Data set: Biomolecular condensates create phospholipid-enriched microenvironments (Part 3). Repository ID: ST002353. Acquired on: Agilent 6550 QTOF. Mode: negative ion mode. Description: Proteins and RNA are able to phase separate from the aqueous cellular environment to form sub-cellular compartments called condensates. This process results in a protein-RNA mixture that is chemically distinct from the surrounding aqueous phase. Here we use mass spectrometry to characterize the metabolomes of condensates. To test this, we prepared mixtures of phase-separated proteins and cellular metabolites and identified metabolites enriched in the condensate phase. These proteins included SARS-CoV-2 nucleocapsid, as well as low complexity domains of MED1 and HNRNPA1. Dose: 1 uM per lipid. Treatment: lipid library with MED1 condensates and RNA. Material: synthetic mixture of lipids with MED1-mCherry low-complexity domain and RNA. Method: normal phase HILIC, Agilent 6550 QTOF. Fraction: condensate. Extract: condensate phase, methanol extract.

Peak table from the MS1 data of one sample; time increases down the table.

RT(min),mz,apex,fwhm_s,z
22.66,376.909,1.2e4,6,-
22.68,306.961,1.1e4,7,-
22.70,303.185,1.5e4,15,-
22.71,353.911,1.2e4,10,-
22.71,605.860,1.1e4,5,-
22.73,293.891,2.0e4,80,-
22.73,694.827,1.1e4,6,-
22.78,68.996,1.2e4,13,-
22.80,260.956,2.2e4,90,-
22.80,127.076,1.3e4,14,-
22.81,273.937,3.0e4,138,-
22.81,366.927,1.5e4,25,-
22.83,361.898,1.7e4,44,-
22.84,561.860,2.6e4,74,-
22.84,543.850,2.6e4,85,-
22.84,453.892,1.7e4,43,-
22.84,236.142,1.4e4,21,-
22.86,396.866,2.5e4,102,-
22.88,562.857,3.4e4,131,1
22.88,290.948,3.2e4,178,-
22.88,482.886,3.2e4,114,-
22.88,692.828,3.2e4,117,-
22.88,691.830,3.0e4,101,-
22.88,442.871,2.5e4,94,-
22.88,275.935,1.6e4,44,-
22.89,234.923,3.1e4,168,-
22.89,247.940,1.7e4,50,-
22.91,665.834,1.9e4,54,-
22.91,648.822,1.7e4,51,-
22.93,286.954,3.5e4,198,-
22.93,454.888,3.4e4,130,-
22.93,362.895,3.2e4,127,-
22.93,666.831,2.2e4,68,-
22.93,602.869,2.1e4,55,-
22.93,363.933,2.0e4,73,-
22.93,487.878,1.5e4,26,-
22.93,378.943,1.4e4,22,-
22.94,378.913,2.3e4,80,-
22.94,187.974,1.7e4,57,-
22.96,408.937,3.2e4,131,-
22.96,248.938,1.6e4,47,-
22.96,275.165,1.4e4,39,-
22.98,271.940,3.4e4,184,-
22.98,647.825,1.5e4,36,-
22.98,500.887,1.4e4,26,-
22.98,341.002,1.4e4,23,-
22.98,137.992,1.4e4,33,-
22.99,233.925,3.5e4,192,-
22.99,365.930,2.1e4,86,-
22.99,311.902,1.7e4,45,-
22.99,601.871,1.6e4,41,-
22.99,795.804,1.6e4,41,-
22.99,407.940,1.6e4,31,-
23.01,497.898,3.2e4,102,-
23.01,301.932,3.0e4,153,-
23.01,330.919,2.0e4,78,-
23.01,545.847,1.7e4,58,-
23.01,488.052,1.7e4,59,-
23.01,383.904,1.4e4,32,-
23.03,405.158,3.7e4,195,-
23.03,396.919,2.8e4,101,-
23.03,274.934,2.6e4,122,-
23.03,590.852,2.4e4,71,-
23.03,424.912,2.1e4,71,-
23.03,499.894,1.9e4,54,-
23.03,693.828,1.9e4,55,-
23.03,796.802,1.5e4,36,-
23.04,453.998,3.0e4,140,-
23.04,406.902,1.6e4,41,-
23.04,419.174,1.5e4,39,-
23.04,423.916,1.4e4,23,-
23.06,586.859,2.4e4,71,-
23.06,690.833,1.5e4,35,-
23.08,198.955,2.9e4,383,-
23.08,381.977,1.5e4,34,-
23.09,315.948,2.2e4,134,-
23.21,486.054,1.6e4,52,-
23.24,320.118,2.6e4,149,-
23.26,212.971,3.2e4,334,-
23.26,313.055,1.8e4,26,-
23.29,285.987,2.2e4,141,-
23.29,303.929,1.9e4,90,-
23.52,308.107,3.4e4,182,-
23.66,127.077,1.7e4,5,-
23.67,123.012,1.7e4,9,-
23.69,261.109,2.8e4,162,-
23.80,233.080,3.0e4,186,-
23.89,123.012,1.7e4,8,-
24.00,123.012,1.7e4,7,-
24.05,387.024,2.0e4,124,-
24.14,145.039,2.0e4,82,-
24.25,226.988,1.4e4,34,-
24.40,262.069,2.2e4,105,-
24.40,274.076,1.2e4,6,-
24.42,261.073,1.3e4,15,-
24.47,123.012,1.6e4,79,-
24.48,120.977,1.4e4,16,-
24.53,137.992,1.9e4,99,-
24.55,324.190,1.1e4,8,-
24.63,61.018,1.2e4,14,-
24.66,349.063,1.1e4,10,-
24.75,247.094,3.4e4,104,-
24.78,373.009,2.6e4,94,-
24.83,76.970,1.3e4,16,-
24.85,61.018,1.2e4,9,-
24.96,199.171,1.3e4,6,-
25.03,167.019,1.4e4,69,-
25.23,152.007,1.9e4,93,-
25.24,256.979,9.9e3,33,-
25.33,145.041,9.8e3,15,-
25.33,316.044,9.4e3,31,-
25.36,193.018,1.0e4,10,-
25.41,335.047,2.4e4,101,-
25.41,316.944,9.3e3,12,-
25.51,270.995,9.2e3,27,-
25.56,193.015,1.2e4,6,-
25.57,265.110,7.2e3,7,-
25.57,166.983,7.1e3,26,-
25.59,286.970,6.5e3,21,-
25.62,349.063,1.7e4,58,-
25.64,179.000,3.1e4,57,-
25.64,130.994,8.1e3,13,-
25.64,449.166,5.0e3,23,-
25.66,142.020,2.3e4,51,-
25.66,178.004,1.5e4,42,-
25.66,357.028,1.3e4,29,-
25.66,143.022,5.6e3,8,-
25.67,685.117,6.2e3,14,-
25.67,263.165,5.0e3,9,-
25.69,164.985,2.9e4,62,-
25.69,641.153,1.0e4,26,-
25.69,145.038,8.4e3,5,-
25.69,283.008,4.3e3,14,-
25.71,61.017,1.4e4,103,-
25.71,192.027,8.9e3,8,-
25.71,663.134,8.0e3,20,-
25.71,649.119,5.5e3,15,-
25.72,163.988,1.6e4,46,-
25.72,210.988,9.0e3,23,-
25.72,254.994,7.4e3,24,-
25.74,340.011,1.2e4,19,-
25.74,253.999,6.3e3,20,-
25.74,168.027,4.0e3,11,-
25.74,180.001,4.0e3,7,-
25.74,285.983,3.6e3,6,-
25.76,193.026,1.8e4,10,-
25.76,339.017,6.5e3,21,-
25.77,208.992,2.1e4,37,-
25.77,297.006,2.1e4,23,1
25.77,627.137,8.8e3,22,-
25.77,268.011,6.6e3,12,-
25.77,213.036,5.3e3,23,-
25.79,296.009,2.1e4,22,-
25.79,354.031,1.3e4,23,-
25.79,353.032,8.9e3,65,-
25.79,655.168,4.1e3,9,-
25.79,321.005,3.9e3,12,-
25.79,405.159,3.6e3,13,-
25.79,337.016,3.6e3,7,-
25.81,209.992,7.1e3,27,-
25.81,269.005,6.5e3,14,-
25.81,308.035,5.0e3,13,-
25.81,294.016,4.1e3,12,-
25.81,322.006,3.8e3,11,-
25.82,266.018,2.7e4,21,-
25.82,252.999,2.2e4,27,-
25.82,252.003,1.7e4,24,-
25.82,207.995,1.5e4,30,-
25.82,295.012,1.3e4,20,-
25.82,225.003,8.1e3,33,-
25.82,127.002,7.1e3,34,-
25.82,118.035,6.3e3,10,-
25.82,206.999,5.7e3,18,-
25.82,277.999,5.0e3,16,-
25.82,323.002,3.8e3,14,-
25.84,310.024,3.2e4,22,-
25.84,222.011,1.4e4,32,-
25.84,355.027,1.1e4,20,-
25.84,224.007,7.3e3,24,-
25.84,463.181,4.4e3,18,-
25.84,278.996,4.2e3,14,-
25.86,309.027,1.7e4,23,-
25.86,251.007,8.0e3,16,-
25.86,268.014,7.7e3,18,-
25.86,299.006,3.3e3,8,-
25.87,223.010,1.9e4,38,-
25.87,365.036,9.2e3,21,-
25.87,312.021,5.9e3,20,-
25.87,143.033,5.2e3,10,-
25.87,352.034,4.5e3,11,-
25.89,281.038,4.8e3,11,-
25.89,280.045,4.6e3,9,-
25.89,209.027,4.6e3,10,-
25.91,233.042,2.6e4,21,-
25.91,265.028,1.4e4,12,-
25.91,235.041,1.2e4,16,-
25.91,163.040,1.2e4,121,-
25.91,147.030,9.7e3,77,-
25.91,679.109,6.8e3,16,-
25.91,633.186,4.2e3,16,-
